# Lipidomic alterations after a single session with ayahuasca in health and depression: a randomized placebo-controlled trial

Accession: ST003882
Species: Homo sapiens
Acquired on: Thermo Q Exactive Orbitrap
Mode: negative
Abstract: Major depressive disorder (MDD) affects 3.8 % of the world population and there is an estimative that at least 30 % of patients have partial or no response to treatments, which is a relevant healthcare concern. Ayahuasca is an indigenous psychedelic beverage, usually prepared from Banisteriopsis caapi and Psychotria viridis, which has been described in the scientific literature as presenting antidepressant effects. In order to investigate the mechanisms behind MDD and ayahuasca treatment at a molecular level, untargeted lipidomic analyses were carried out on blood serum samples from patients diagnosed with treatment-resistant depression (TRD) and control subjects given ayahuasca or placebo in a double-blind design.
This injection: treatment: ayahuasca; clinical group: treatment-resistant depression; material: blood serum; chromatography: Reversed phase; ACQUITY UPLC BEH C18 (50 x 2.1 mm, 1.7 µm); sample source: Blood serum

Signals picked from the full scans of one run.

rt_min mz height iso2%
8.73 480.3250 3.9e5 -
8.73 325.3112 3.3e5 -
8.73 681.3023 3.3e5 -
8.73 542.3005 3.2e5 -
8.73 515.2815 2.9e5 -
8.73 417.3408 2.8e5 -
8.73 637.3055 2.6e5 -
8.73 116.3283 2.6e5 -
8.73 360.9771 2.4e5 -
8.73 228.0454 2.2e5 -
8.73 211.1339 2.0e5 -
8.73 327.2536 1.9e5 -
8.73 116.2039 1.9e5 -
8.73 116.5792 1.7e5 -
8.73 255.1238 1.7e5 -
8.73 178.0954 1.5e5 -
8.73 691.3387 1.5e5 -
8.73 331.1763 1.3e5 -
8.74 495.3371 3.8e5 -
8.74 548.3141 2.9e5 -
8.74 657.3708 2.3e5 -
8.74 377.0036 2.1e5 -
8.74 408.2864 2.1e5 -
8.74 304.9641 2.0e5 -
8.74 647.5114 1.9e5 -
8.74 449.0989 1.8e5 -
8.74 319.0337 1.7e5 -
8.74 603.3062 1.7e5 -
8.74 543.3211 1.6e5 -
8.74 213.0154 1.6e5 -
8.74 209.0042 1.4e5 -
8.74 300.2628 1.4e5 -
8.74 360.0167 1.4e5 -
8.74 371.1705 1.3e5 -
8.74 341.1958 1.3e5 -
8.75 137.0275 4.4e5 -
8.75 465.5672 3.3e5 -
8.75 374.3011 2.5e5 -
8.75 495.3178 2.1e5 -
8.75 396.9835 2.0e5 -
8.75 112.0016 1.9e5 -
8.75 378.0591 1.6e5 -
8.75 343.1759 1.6e5 -
8.75 112.9825 1.6e5 -
8.75 345.1917 1.2e5 -
8.75 285.1345 9.5e4 -
8.76 380.0330 4.0e5 -
8.76 487.2896 2.8e5 -
8.76 369.3012 2.3e5 -
8.76 605.2498 1.6e5 -
8.76 276.9429 1.4e5 -
8.76 345.2282 1.4e5 -
8.76 280.9742 1.3e5 -
8.78 854.5921 4.4e5 -
8.78 375.2935 4.1e5 -
8.78 497.3158 3.1e5 -
8.78 778.5879 2.1e5 -
8.78 446.2602 1.9e5 -
8.78 257.1395 1.8e5 -
8.79 521.2770 3.4e5 -
8.79 580.3392 3.3e5 -
8.79 141.0225 3.3e5 -
8.79 392.9049 1.7e5 -
8.79 341.2698 1.4e5 -
8.79 361.1869 1.3e5 -
8.79 116.4532 1.2e5 -
8.80 217.0136 3.6e5 -
8.80 285.2708 2.5e5 -
8.80 466.0416 2.0e5 -
8.80 224.0231 1.8e5 -
8.80 215.1289 1.7e5 -
8.80 259.1187 1.6e5 -
8.80 279.0390 1.2e5 -
8.80 827.5997 1.1e5 -
8.80 301.1300 1.1e5 -
8.81 216.9917 4.0e5 -
8.81 242.1761 3.0e5 -
8.81 565.2671 2.4e5 -
8.81 172.1424 2.3e5 -
8.81 257.1029 1.9e5 -
8.81 731.4776 1.8e5 -
8.81 203.0298 1.8e5 -
8.81 434.8604 1.6e5 -
8.81 479.3058 1.5e5 -
8.81 122.0327 1.3e5 -
8.82 141.0110 3.1e5 -
8.82 717.4624 2.2e5 -
8.82 379.2520 2.0e5 -
8.82 336.9643 1.9e5 -
8.82 216.9176 1.5e5 -
8.82 830.5909 1.4e5 -
8.84 315.1810 1.3e5 -
8.85 264.9462 1.7e5 -
8.85 403.1972 1.2e5 -
8.86 180.0666 1.7e5 -
8.86 405.2517 1.3e5 -
8.87 248.0799 1.6e5 -
8.87 487.2095 1.4e5 -
8.87 125.0971 1.4e5 -
8.87 217.1081 1.3e5 -
8.87 375.1665 1.2e5 -
8.87 364.8887 1.1e5 -
8.87 219.9989 1.0e5 -
8.88 509.3589 3.9e5 -
8.88 302.9990 2.0e5 -
8.88 465.3708 1.7e5 -
8.88 285.2072 1.5e5 -
8.90 465.5821 3.5e5 -
8.90 466.3372 3.4e5 -
8.90 852.6118 2.0e5 -
8.90 387.2031 1.8e5 -
8.90 377.0034 1.7e5 -
8.90 229.1080 1.7e5 -
8.90 213.1132 1.4e5 -
8.90 448.9967 1.1e5 -
8.91 465.3611 3.5e5 -
8.91 855.5920 2.1e5 -
8.91 508.4812 2.0e5 -
8.91 605.2519 1.8e5 -
8.91 357.1918 1.6e5 -
8.91 141.0537 1.4e5 -
8.91 142.0120 1.3e5 -
8.91 287.1503 1.1e5 -
8.92 519.3489 3.0e5 -
8.92 431.2279 2.1e5 -
8.92 243.1603 2.0e5 -
8.92 174.9924 1.5e5 -
8.92 485.2139 1.2e5 -
8.92 116.0800 1.1e5 -
8.93 465.2044 1.2e5 -
8.93 141.0921 1.2e5 -
8.93 113.0609 1.2e5 -
8.94 217.0138 3.3e5 -
8.94 298.1564 1.9e5 -
8.94 301.1656 1.7e5 -
8.94 597.2183 1.6e5 -
8.94 369.3010 1.5e5 -
8.94 126.9871 1.2e5 -
8.96 665.3165 2.2e5 -
8.96 300.2627 1.3e5 -
8.96 341.1968 1.3e5 -
8.97 465.4305 3.6e5 -
8.97 137.0274 3.3e5 -
8.97 465.0484 3.1e5 -
8.97 200.9451 1.5e5 -
8.97 794.5684 1.4e5 -
8.97 331.1766 1.1e5 -
8.98 616.2720 2.8e5 -
8.98 681.3021 2.1e5 -
8.98 460.3304 1.8e5 -
8.98 479.3063 1.6e5 -
8.98 684.5970 1.6e5 -
8.98 270.2521 1.5e5 -
8.98 356.9649 1.5e5 -
8.98 216.9198 1.4e5 -
8.99 234.1577 2.8e5 -
8.99 843.5934 2.3e5 -
8.99 541.3463 1.9e5 -
8.99 345.1554 1.6e5 -
8.99 315.1809 1.5e5 -
8.99 418.3243 1.4e5 -
8.99 327.1449 1.3e5 -
9.00 887.5648 3.3e5 -
9.00 492.2466 2.9e5 -
9.00 826.5967 2.5e5 -
9.00 529.2691 2.1e5 -
9.00 357.1919 1.6e5 -
9.00 619.3250 1.4e5 -
9.00 629.3004 1.3e5 -
9.00 275.1502 1.1e5 -
9.00 298.2469 1.0e5 -
9.02 693.2472 4.2e5 -
9.02 602.3099 4.2e5 -
9.02 484.2644 3.6e5 -
9.02 544.2311 3.2e5 -
9.02 563.2757 3.2e5 -
9.02 367.3582 2.8e5 -
9.02 425.3643 2.7e5 -
9.02 676.2921 2.5e5 -
9.02 647.5111 1.9e5 -
9.02 853.5350 1.8e5 -
9.02 387.3294 1.6e5 -
9.02 203.9826 1.6e5 -
9.02 358.9454 1.5e5 -
9.02 287.0446 1.5e5 -
9.02 761.5957 1.4e5 -
9.02 311.9014 1.3e5 -
9.02 393.1706 1.3e5 -
9.03 346.1772 3.4e5 -
9.03 717.4613 1.9e5 -
9.03 303.1818 1.4e5 -
9.03 287.1140 1.3e5 -
9.03 465.2350 1.3e5 -
9.03 588.3072 1.3e5 -
9.03 659.5483 1.1e5 -
9.04 202.0294 4.3e5 -
9.04 855.5923 1.9e5 -
9.04 157.0505 1.9e5 -
9.04 112.9825 1.5e5 -
9.05 200.1737 1.7e5 -
9.05 178.0954 1.5e5 -
9.05 259.1552 1.5e5 -
9.07 465.5846 2.6e5 -
9.07 300.0810 2.1e5 -
9.07 583.3810 1.7e5 -
9.07 361.1867 1.5e5 -
9.07 361.0119 1.1e5 -
9.08 465.0400 4.2e5 -
9.08 217.0138 3.7e5 -
9.08 141.0224 2.9e5 -
9.08 548.2587 2.3e5 -
9.08 800.5812 2.3e5 -
9.08 407.2930 2.3e5 -
9.08 319.0336 2.1e5 -
9.08 176.9810 1.7e5 -
9.08 276.9314 1.6e5 -
9.08 227.1289 1.5e5 -
9.08 331.1764 1.5e5 -
9.08 495.3177 1.4e5 -
9.08 255.1238 1.3e5 -
9.08 249.1496 1.2e5 -
9.09 194.9887 2.1e5 -
9.09 621.2078 2.1e5 -
9.09 123.9020 2.0e5 -
9.09 465.2441 2.0e5 -
9.09 579.5342 2.0e5 -
9.09 391.3057 1.9e5 -
9.09 301.0106 1.7e5 -
9.09 408.2866 1.4e5 -
9.09 687.3078 1.3e5 -
9.09 127.0400 1.3e5 -
9.09 336.9524 1.3e5 -
9.09 317.1969 1.2e5 -
9.10 547.2961 4.1e5 -
9.10 522.2383 2.4e5 -
9.10 403.1968 9.8e4 -
9.11 582.3767 3.8e5 -
9.11 731.4772 1.7e5 -
9.11 378.0593 1.7e5 -
9.11 597.2181 1.6e5 -
9.11 156.0050 1.1e5 -
9.12 557.2998 4.2e5 -
9.12 423.3840 1.5e5 -
9.12 465.2241 1.4e5 -
9.12 375.1662 1.2e5 -
9.14 697.3267 4.3e5 -
9.14 371.1705 1.6e5 -
9.14 162.0198 1.6e5 -
9.14 271.2282 1.5e5 -
9.14 149.0094 1.3e5 -
9.15 441.0181 2.2e5 -
9.15 803.2628 1.6e5 -
9.15 116.4534 1.1e5 -
9.16 168.0197 1.7e5 -
9.16 141.0920 1.4e5 -
9.17 339.3267 4.1e5 -
9.17 558.3016 1.8e5 -
9.17 287.0446 1.7e5 -
9.17 299.1862 1.0e5 -
9.19 641.2615 2.5e5 -
9.19 541.3466 1.6e5 -
9.19 433.3167 1.6e5 -
9.19 869.6103 1.5e5 -
9.19 407.1869 1.4e5 -
9.19 677.2905 1.2e5 -
9.19 197.3093 1.2e5 -
9.19 418.9136 1.1e5 -
9.19 399.2383 1.0e5 -
9.20 141.0232 2.9e5 -
9.20 378.0587 1.9e5 -
9.20 132.8678 1.9e5 -
9.20 377.0036 1.5e5 -
9.20 213.0155 1.3e5 -
9.20 429.2119 1.2e5 -
9.20 159.1026 1.2e5 -
9.20 227.0925 1.1e5 -
9.21 586.3338 2.6e5 -
9.21 566.3803 1.7e5 -
9.21 800.5817 1.7e5 -
9.21 248.0799 1.6e5 -
9.21 311.9014 1.6e5 -
9.21 192.1395 1.2e5 -
9.21 148.9699 1.2e5 -
9.22 202.0293 3.2e5 -
9.22 871.6263 2.7e5 -
9.22 776.6153 2.2e5 -
9.22 548.2975 2.1e5 -
9.22 830.5914 1.9e5 -
9.22 125.0971 1.8e5 -
9.22 741.2960 1.7e5 -
9.22 126.9050 1.7e5 -
9.22 535.3860 1.6e5 -
9.22 364.9856 1.4e5 -
9.22 243.1601 1.3e5 -
9.22 593.3150 1.3e5 -
9.22 852.6119 1.3e5 -
9.22 149.0607 1.1e5 -
9.23 141.0110 2.7e5 -
9.23 494.8989 1.5e5 -
9.23 517.2796 1.3e5 -
9.23 509.3156 1.3e5 -
9.23 428.9152 1.2e5 -
9.25 216.9919 4.2e5 -
9.25 434.8605 1.7e5 -
9.25 331.1763 1.6e5 -
9.25 264.9462 1.5e5 -
9.25 257.2123 1.3e5 -
9.25 169.0169 1.3e5 -
9.25 100.9336 1.2e5 -
9.26 695.2476 1.2e5 -
9.27 687.3093 1.6e5 -
9.27 492.2463 1.4e5 -
9.27 343.1760 1.3e5 -
9.27 182.9886 1.1e5 -
9.27 231.0873 1.0e5 -
9.28 317.1970 1.4e5 -
9.28 412.9508 1.3e5 -
9.28 389.2186 1.1e5 -
9.29 547.2962 2.7e5 -
9.29 445.2669 2.0e5 -
9.29 173.0818 1.6e5 -
9.29 392.9050 1.5e5 -
9.29 301.0777 1.3e5 -
9.30 453.2986 3.3e5 -
9.30 217.1081 1.6e5 -
9.30 219.9991 1.6e5 -
9.30 131.0713 1.3e5 -
9.30 522.2385 1.2e5 -
9.32 137.0275 3.9e5 -
9.32 639.5685 3.8e5 -
9.32 196.9943 1.8e5 -
9.32 465.2540 1.7e5 -
9.32 642.5424 1.6e5 -
9.32 588.3071 1.4e5 -
9.32 259.1188 1.4e5 -
9.33 209.0042 1.2e5 -
9.33 213.1134 1.2e5 -
9.33 186.1134 1.2e5 -
9.33 574.9657 1.0e5 -
9.33 293.8916 1.0e5 -
9.34 381.3737 2.4e5 -
9.34 471.2917 2.3e5 -
9.34 802.2651 1.5e5 -
9.34 415.1976 1.3e5 -
9.34 363.0428 1.2e5 -
9.35 241.1809 1.6e5 -
9.35 112.0016 1.5e5 -
9.35 285.2071 1.4e5 -
9.35 227.0925 1.1e5 -
9.37 319.0338 1.8e5 -
9.37 431.2281 1.7e5 -
9.37 257.1030 1.4e5 -
9.37 300.0813 1.4e5 -
9.37 243.1600 1.3e5 -
9.37 268.9015 1.2e5 -
9.37 346.8786 1.2e5 -
9.37 163.0401 1.1e5 -
9.37 385.1872 8.7e4 -
9.38 279.0392 1.6e5 -
9.38 448.9966 1.5e5 -
9.38 465.3613 1.4e5 -
9.38 149.0094 1.3e5 -
9.38 123.9020 1.3e5 -
9.38 187.1339 1.3e5 -
9.38 146.9690 1.2e5 -
9.38 291.0079 1.1e5 -
9.38 252.9785 8.2e4 -
9.39 640.2655 2.5e5 -
9.39 300.2626 1.6e5 -
9.39 537.3890 1.5e5 -
9.39 229.1080 1.2e5 -
9.39 669.2567 1.1e5 -
9.40 495.3436 2.4e5 -
9.40 681.3019 1.3e5 -
9.40 419.2289 1.2e5 -
9.40 301.1297 1.0e5 -
9.40 439.3794 9.3e4 -
9.41 217.0137 3.4e5 -
9.41 378.9848 1.5e5 -
9.41 345.1554 1.3e5 -
9.41 336.9518 1.2e5 -
9.43 201.0769 1.6e5 -
9.43 465.0438 1.6e5 -
9.43 137.0245 1.2e5 -
9.43 392.9053 1.2e5 -
9.43 173.0454 1.1e5 -
9.44 364.8888 1.3e5 -
9.44 459.2611 1.1e5 -
9.44 692.3388 1.0e5 -
9.45 473.3844 2.9e5 -
9.45 217.0190 1.9e5 -
9.45 216.9179 1.8e5 -
9.45 418.9128 1.4e5 -
9.45 684.5973 1.3e5 -
9.45 803.2628 1.3e5 -
9.45 241.1808 1.2e5 -
9.45 579.5353 1.2e5 -
9.45 619.3250 1.1e5 -
9.45 153.0921 8.2e4 -
9.46 893.6109 3.3e5 -
